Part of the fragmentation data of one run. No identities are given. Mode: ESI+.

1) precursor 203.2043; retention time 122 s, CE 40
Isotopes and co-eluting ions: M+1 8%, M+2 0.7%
72.0808 | 60;
72.9371 | 97;
75.0908 | 191;
76.0942 | 999;
83.0684 | 237;
84.9596 | 73;
89.0974 | 155;
90.9476 | 78;
100.0757 | 49;
113.9637 | 72;
114.0845 | 91;
115.0879 | 103;
118.9426 | 88;
136.9530 | 48;
186.1788 | 78

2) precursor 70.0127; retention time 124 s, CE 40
56.9650 | 645;
68.0495 | 999

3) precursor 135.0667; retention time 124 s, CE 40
74.0785 | 66;
74.9528 | 81;
86.0511 | 48;
87.0545 | 328;
87.0819 | 119;
88.0578 | 999;
90.9476 | 74;
118.9426 | 102;
135.0666 | 178

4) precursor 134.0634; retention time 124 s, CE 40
74.0785 | 60;
86.0511 | 119;
87.0544 | 404;
87.0819 | 125;
88.0577 | 999;
134.0632 | 94

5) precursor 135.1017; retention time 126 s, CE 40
87.0545 | 334;
87.0819 | 41;
88.0578 | 999

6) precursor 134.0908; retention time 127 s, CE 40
86.0511 | 122;
87.0545 | 406;
87.0819 | 76;
88.0578 | 999;
134.0907 | 48

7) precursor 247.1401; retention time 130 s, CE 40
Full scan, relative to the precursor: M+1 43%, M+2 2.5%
60.0559 | 253;
70.0652 | 618;
72.0808 | 146;
84.0808 | 391;
90.0549 | 185;
112.0869 | 178;
115.0865 | 401;
116.0705 | 616;
117.0738 | 161;
142.0863 | 197;
150.0549 | 126;
158.0924 | 164;
175.1188 | 999;
176.1223 | 274;
187.1076 | 189;
188.0918 | 907;
189.0950 | 437;
247.1400 | 335

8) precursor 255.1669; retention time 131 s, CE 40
61.0592 | 302;
73.0752 | 173;
74.0786 | 743;
88.0943 | 261;
89.0975 | 999;
93.0650 | 185;
117.1037 | 246;
120.1034 | 448;
121.0874 | 725;
149.1095 | 174;
158.0818 | 237;
164.1124 | 217;
180.1358 | 327;
181.1391 | 995;
194.1116 | 192;
195.1152 | 518;
196.1186 | 801;
255.1666 | 202

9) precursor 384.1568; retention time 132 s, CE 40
101.0418 | 60;
102.0452 | 272;
140.0752 | 205;
141.0785 | 999

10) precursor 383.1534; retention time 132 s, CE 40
101.0418 | 81;
102.0452 | 270;
140.0752 | 259;
141.0785 | 999

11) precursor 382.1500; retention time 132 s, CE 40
101.0418 | 94;
102.0452 | 260;
140.0751 | 341;
141.0785 | 999

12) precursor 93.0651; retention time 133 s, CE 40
56.9650 | 81;
72.9371 | 323;
75.0544 | 56;
75.0908 | 375;
76.0942 | 999;
90.9476 | 114;
91.0585 | 115;
93.0650 | 519

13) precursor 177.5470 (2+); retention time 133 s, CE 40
72.9371 | 327;
74.9528 | 207;
84.9597 | 145;
88.9320 | 170;
89.9399 | 79;
90.9477 | 538;
113.9637 | 265;
117.9457 | 101;
118.9426 | 999;
128.9508 | 123;
135.9456 | 165;
136.0618 | 733;
136.9532 | 433;
137.0655 | 180;
141.9586 | 165;
149.0231 | 104;
159.9689 | 79;
179.0629 | 152

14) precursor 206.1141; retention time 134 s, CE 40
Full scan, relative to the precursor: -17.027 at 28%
74.0601 | 43;
84.0808 | 47;
84.9596 | 57;
88.0942 | 51;
89.0975 | 126;
90.9477 | 67;
100.0768 | 62;
102.0550 | 104;
105.0923 | 98;
114.0847 | 200;
115.0880 | 999;
118.9426 | 43;
143.1082 | 64;
158.1019 | 84;
159.1052 | 183;
160.1344 | 74;
161.0935 | 78;
162.0967 | 319

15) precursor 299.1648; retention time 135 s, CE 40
60.0721 | 195;
61.0754 | 999;
87.0545 | 52;
88.0578 | 113

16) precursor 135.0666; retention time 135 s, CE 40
74.9528 | 55;
86.0511 | 51;
87.0545 | 354;
87.0819 | 80;
88.0578 | 999;
118.9426 | 69;
135.0666 | 168

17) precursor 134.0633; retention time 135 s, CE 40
86.0511 | 124;
87.0544 | 420;
87.0818 | 81;
88.0577 | 999;
134.0632 | 108

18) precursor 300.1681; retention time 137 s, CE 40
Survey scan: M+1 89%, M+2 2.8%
60.0721 | 146;
61.0754 | 999;
87.0545 | 44;
88.0578 | 117

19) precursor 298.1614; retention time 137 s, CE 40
58.0654 | 49;
59.0687 | 54;
60.0721 | 300;
61.0754 | 999;
84.0807 | 44;
85.0840 | 41;
87.0544 | 75;
88.0577 | 104

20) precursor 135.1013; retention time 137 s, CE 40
56.9425 | 56;
72.9371 | 66;
73.0648 | 65;
74.0785 | 69;
74.9528 | 196;
86.0511 | 42;
87.0545 | 330;
87.0819 | 201;
88.0578 | 999;
88.9320 | 51;
90.9476 | 137;
118.9426 | 202

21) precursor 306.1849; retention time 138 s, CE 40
62.0513 | 95;
76.0304 | 41;
87.0909 | 56;
88.0942 | 365;
89.0975 | 999;
90.0815 | 110;
91.1132 | 73;
107.1081 | 64;
128.0719 | 98;
129.0754 | 220;
131.1081 | 42;
132.1114 | 111;
133.1147 | 169;
135.1029 | 204;
136.1063 | 500

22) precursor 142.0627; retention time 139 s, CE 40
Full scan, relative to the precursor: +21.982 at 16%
56.9425 | 70;
72.9371 | 85;
74.9527 | 13;
84.9597 | 156;
88.9319 | 14;
90.9477 | 10;
113.9637 | 64;
114.0485 | 15;
116.9716 | 18;
118.9422 | 10;
124.0519 | 15;
130.9664 | 16;
140.0557 | 15;
142.0626 | 999

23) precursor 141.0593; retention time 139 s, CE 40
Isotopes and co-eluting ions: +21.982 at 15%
56.9425 | 245;
72.9372 | 391;
74.9528 | 38;
88.9320 | 51;
89.9399 | 55;
90.9476 | 43;
98.0534 | 32;
113.0188 | 29;
113.9637 | 277;
114.0484 | 39;
116.9720 | 44;
118.9429 | 50;
121.0396 | 35;
124.0521 | 42;
130.9661 | 50;
131.9743 | 27;
139.0520 | 60;
141.0592 | 999

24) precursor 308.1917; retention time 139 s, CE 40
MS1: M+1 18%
62.0513 | 101;
88.0942 | 221;
89.0975 | 999;
90.0815 | 113;
91.1132 | 66;
107.1082 | 55;
128.0719 | 47;
129.0754 | 200;
130.0817 | 40;
132.1114 | 70;
133.1148 | 198;
135.1030 | 118;
136.1064 | 491;
308.1922 | 90

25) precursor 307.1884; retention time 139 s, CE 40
62.0513 | 91;
88.0942 | 288;
89.0975 | 999;
90.0816 | 102;
91.1132 | 59;
107.1081 | 60;
128.0721 | 70;
129.0755 | 221;
132.1115 | 96;
133.1148 | 187;
135.1030 | 161;
136.1064 | 521;
307.1884 | 68

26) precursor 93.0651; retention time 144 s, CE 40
56.9651 | 121;
72.9371 | 437;
73.0467 | 62;
73.0841 | 66;
74.0875 | 69;
75.0909 | 311;
76.0942 | 999;
90.9476 | 152;
91.0579 | 82;
93.0650 | 476

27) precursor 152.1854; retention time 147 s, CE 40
55.9347 | 76;
72.9371 | 72;
75.0909 | 203;
76.0942 | 999;
78.1017 | 75;
87.0545 | 98;
88.0578 | 235;
89.0975 | 170;
90.0734 | 72;
90.9477 | 88;
97.0077 | 60;
104.9634 | 78;
106.0684 | 73;
107.9505 | 64;
118.1321 | 82;
119.1356 | 213;
135.9454 | 219;
136.1622 | 108

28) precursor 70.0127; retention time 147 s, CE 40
53.0026 | 372;
56.9651 | 773;
67.5099 | 718;
68.0495 | 999

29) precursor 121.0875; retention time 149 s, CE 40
60.0721 | 42;
61.0754 | 62;
73.0752 | 113;
74.0600 | 72;
74.0786 | 495;
75.0909 | 77;
76.0942 | 146;
84.9597 | 999;
86.9928 | 41;
102.9703 | 49;
119.0720 | 53;
119.0896 | 117;
121.0880 | 197

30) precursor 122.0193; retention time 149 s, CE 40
59.0686 | 48;
60.0721 | 71;
61.0754 | 219;
62.0832 | 49;
73.0752 | 74;
74.0786 | 485;
75.0909 | 70;
76.0942 | 423;
79.0858 | 98;
84.9597 | 999;
86.9927 | 47;
102.9702 | 52;
105.0924 | 99;
122.0192 | 283

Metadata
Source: Caenorhabditis elegans
Treatment: heat shock
Extract: Unfractionated
Method: positive mode
Dataset: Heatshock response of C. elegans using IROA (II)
